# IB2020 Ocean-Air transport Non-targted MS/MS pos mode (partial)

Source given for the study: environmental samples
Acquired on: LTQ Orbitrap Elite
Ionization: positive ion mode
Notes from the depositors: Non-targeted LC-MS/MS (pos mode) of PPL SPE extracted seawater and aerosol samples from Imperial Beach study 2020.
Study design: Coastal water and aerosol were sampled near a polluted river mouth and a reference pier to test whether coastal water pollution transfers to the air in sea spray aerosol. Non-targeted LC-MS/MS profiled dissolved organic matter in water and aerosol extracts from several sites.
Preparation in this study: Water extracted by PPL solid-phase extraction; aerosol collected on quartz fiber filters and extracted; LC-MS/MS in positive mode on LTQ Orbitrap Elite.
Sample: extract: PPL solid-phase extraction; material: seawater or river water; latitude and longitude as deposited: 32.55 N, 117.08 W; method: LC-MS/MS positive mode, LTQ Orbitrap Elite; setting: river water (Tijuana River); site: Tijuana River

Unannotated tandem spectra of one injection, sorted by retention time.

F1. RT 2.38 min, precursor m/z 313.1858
strong (>30%): 295.1645 295.1302 267.1707 267.0796 265.8001 243.8425 133.0855 115.0755 101.0142 89.0593

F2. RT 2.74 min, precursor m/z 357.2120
strong (>30%): 357.2073
weak (<5%): 319.1232 133.0857 89.0596

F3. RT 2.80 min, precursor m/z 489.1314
strong (>30%): 489.1295 409.1732
medium (5-30%): 410.1767
weak (<5%): 411.1778 365.1472 321.1210 277.0951 251.0794 233.0691

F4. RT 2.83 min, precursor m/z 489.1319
strong (>30%): 489.1296 409.1733
medium (5-30%): 410.1767
weak (<5%): 365.1472 321.1212 277.0951 233.0688

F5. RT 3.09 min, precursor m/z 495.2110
strong (>30%): 407.1172 401.2337 324.9852 267.1070 194.8175 146.0926 140.0237 130.0855 116.0697 84.0801

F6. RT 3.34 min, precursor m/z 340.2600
strong (>30%): 340.2585
weak (<5%): 340.1549 340.1173

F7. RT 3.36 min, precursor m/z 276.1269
strong (>30%): 248.0943 162.0524

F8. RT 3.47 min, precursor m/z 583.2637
strong (>30%): 169.0754
medium (5-30%): 133.0846 89.0590
weak (<5%): 346.7931 311.8935 230.8335 214.2149 177.1098 124.1198 87.9530

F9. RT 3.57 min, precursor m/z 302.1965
strong (>30%): 302.1968
medium (5-30%): 284.1649 266.1743 243.1224 140.0701 99.0799
weak (<5%): 238.1810 184.1328 112.0753 81.0693

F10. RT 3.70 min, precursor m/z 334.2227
strong (>30%): 215.1273
medium (5-30%): 334.2220 216.1306

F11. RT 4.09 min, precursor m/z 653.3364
strong (>30%): 653.3321

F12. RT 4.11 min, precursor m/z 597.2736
strong (>30%): 597.2707
medium (5-30%): 539.2655
weak (<5%): 541.2709 540.2685

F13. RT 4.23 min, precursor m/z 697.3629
strong (>30%): 697.3597

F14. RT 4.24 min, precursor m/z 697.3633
strong (>30%): 697.3593
weak (<5%): 231.8251

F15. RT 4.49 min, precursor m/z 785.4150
strong (>30%): 785.4109
weak (<5%): 693.4978 499.9954 242.9797 223.8311 203.7670 197.8332 133.8436 89.0994 63.8908

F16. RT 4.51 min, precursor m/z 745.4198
strong (>30%): 745.4157

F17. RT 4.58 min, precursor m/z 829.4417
strong (>30%): 829.4371

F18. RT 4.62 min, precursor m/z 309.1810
strong (>30%): 309.1830 291.1693 126.0907
medium (5-30%): 291.1227 249.0739 237.0747 195.1485 166.0856 115.0383 83.0850

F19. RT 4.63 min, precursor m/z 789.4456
strong (>30%): 789.4423
weak (<5%): 789.6237 789.5654

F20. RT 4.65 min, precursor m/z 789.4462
strong (>30%): 789.4421
weak (<5%): 789.6227 789.5657

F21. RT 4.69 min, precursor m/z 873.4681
strong (>30%): 873.4627
weak (<5%): 723.6245 695.2180 688.4333 394.3730 346.2144 314.2422 259.2392 152.0237 108.8633

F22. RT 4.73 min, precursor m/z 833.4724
strong (>30%): 833.4688
weak (<5%): 833.6664 833.6021

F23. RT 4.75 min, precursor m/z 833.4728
strong (>30%): 833.4683
weak (<5%): 833.6646

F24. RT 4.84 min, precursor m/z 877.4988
strong (>30%): 877.4941
weak (<5%): 877.7057

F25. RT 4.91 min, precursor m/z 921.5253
strong (>30%): 921.5202
weak (<5%): 921.7491 921.6759

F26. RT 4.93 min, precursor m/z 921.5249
strong (>30%): 921.5198
weak (<5%): 467.1977

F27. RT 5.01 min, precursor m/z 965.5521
strong (>30%): 965.5464
weak (<5%): 331.2014

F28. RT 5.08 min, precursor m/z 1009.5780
strong (>30%): 1009.5724
weak (<5%): 1009.8330 1009.7573

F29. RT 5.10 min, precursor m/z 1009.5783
strong (>30%): 1009.5710
weak (<5%): 1009.8318

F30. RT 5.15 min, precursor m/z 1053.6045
strong (>30%): 1053.5981
weak (<5%): 1053.8760 1053.7898

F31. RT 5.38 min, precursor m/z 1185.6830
strong (>30%): 1185.6766
medium (5-30%): 791.9423 140.1309
weak (<5%): 976.9278 959.4831 620.8622 612.3333 582.6128 386.7015 271.9601

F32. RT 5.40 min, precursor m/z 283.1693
strong (>30%): 283.1702
medium (5-30%): 265.1572 238.1776 211.1105 173.0957 171.0798 147.0797
weak (<5%): 223.1120 209.0952 123.0798

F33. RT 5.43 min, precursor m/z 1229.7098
strong (>30%): 1229.7013
medium (5-30%): 372.0231
weak (<5%): 750.8459 404.7133 341.6919 318.7250 274.7814 231.1952 129.1254 105.0004

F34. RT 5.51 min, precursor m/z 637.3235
strong (>30%): 344.1718
medium (5-30%): 637.3152 512.2372 469.2553 345.1753 343.1642
weak (<5%): 513.2413 470.2597

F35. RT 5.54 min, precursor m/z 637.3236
strong (>30%): 344.1715
medium (5-30%): 512.2355 469.2543 343.1635
weak (<5%): 345.1425

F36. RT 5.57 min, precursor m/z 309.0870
strong (>30%): 281.0911 263.0806
medium (5-30%): 281.0569
weak (<5%): 291.1152

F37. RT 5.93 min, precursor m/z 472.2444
strong (>30%): 472.2496 347.1553 346.1827 329.1484
medium (5-30%): 412.2224 347.1865 345.1790 330.1326 287.1382 192.1010

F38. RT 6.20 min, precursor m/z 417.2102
strong (>30%): 417.2043 345.1870
weak (<5%): 273.1672

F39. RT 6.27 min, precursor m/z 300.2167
strong (>30%): 287.9991

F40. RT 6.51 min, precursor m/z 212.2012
strong (>30%): 212.2005
weak (<5%): 155.1426

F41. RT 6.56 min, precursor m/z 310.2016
strong (>30%): 233.9266

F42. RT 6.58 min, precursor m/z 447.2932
strong (>30%): 447.2914
medium (5-30%): 446.2797

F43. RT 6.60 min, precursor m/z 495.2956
strong (>30%): 477.2529 423.3510 422.3498 371.9890 370.2112 248.1133 156.0770 121.0390 102.9261 84.0804

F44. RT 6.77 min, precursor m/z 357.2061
strong (>30%): 289.0020 158.9758
medium (5-30%): 342.0719 325.0694 315.1776 255.0084

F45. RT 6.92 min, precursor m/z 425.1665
strong (>30%): 207.0909 192.0801
medium (5-30%): 235.0970 208.0943 173.0647
weak (<5%): 379.1493 341.1748 209.0976 193.0836 180.0801

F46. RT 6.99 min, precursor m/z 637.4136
strong (>30%): 637.4109

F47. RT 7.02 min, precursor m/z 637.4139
strong (>30%): 637.4109

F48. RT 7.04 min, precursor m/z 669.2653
strong (>30%): 337.1611 275.1249
medium (5-30%): 669.2593 417.1253 399.1143 389.1797 373.0984 293.1358 284.9050 239.1606

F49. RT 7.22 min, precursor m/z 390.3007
strong (>30%): 390.2627
medium (5-30%): 390.1019 390.0411
weak (<5%): 389.1035

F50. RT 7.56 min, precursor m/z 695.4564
strong (>30%): 695.4528

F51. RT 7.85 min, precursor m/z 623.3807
strong (>30%): 498.2933 373.2124
medium (5-30%): 240.2162
weak (<5%): 449.2523 416.4842 415.1587 238.8332 179.1749 164.8208 95.0924

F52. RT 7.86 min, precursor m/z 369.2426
strong (>30%): 323.2357
medium (5-30%): 351.2310 337.2514 333.2210 305.2256 227.1782 213.1629 199.1474 159.1156 145.1005

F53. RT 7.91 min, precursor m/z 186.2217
strong (>30%): 186.2213
weak (<5%): 186.0420

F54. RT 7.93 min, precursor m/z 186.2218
strong (>30%): 186.2213
weak (<5%): 186.0412

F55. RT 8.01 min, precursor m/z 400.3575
strong (>30%): 400.3563

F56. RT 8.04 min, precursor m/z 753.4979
strong (>30%): 753.4937

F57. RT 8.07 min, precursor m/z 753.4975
strong (>30%): 753.4935

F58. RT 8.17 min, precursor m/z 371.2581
strong (>30%): 353.2461 335.2367
medium (5-30%): 354.2478 317.2251 229.1575 197.1311 177.1262 147.0800
weak (<5%): 159.1165 78.9863

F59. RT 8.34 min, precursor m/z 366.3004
strong (>30%): 366.3016 88.0751
medium (5-30%): 305.2458 106.0856 104.0701
weak (<5%): 348.2890 306.1279 243.2102 212.1173 86.0598

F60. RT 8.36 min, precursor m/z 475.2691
strong (>30%): 475.2691
medium (5-30%): 457.2840
weak (<5%): 439.2687 212.1624 160.9721 158.9747 147.1161 135.1160 121.1004 81.0691
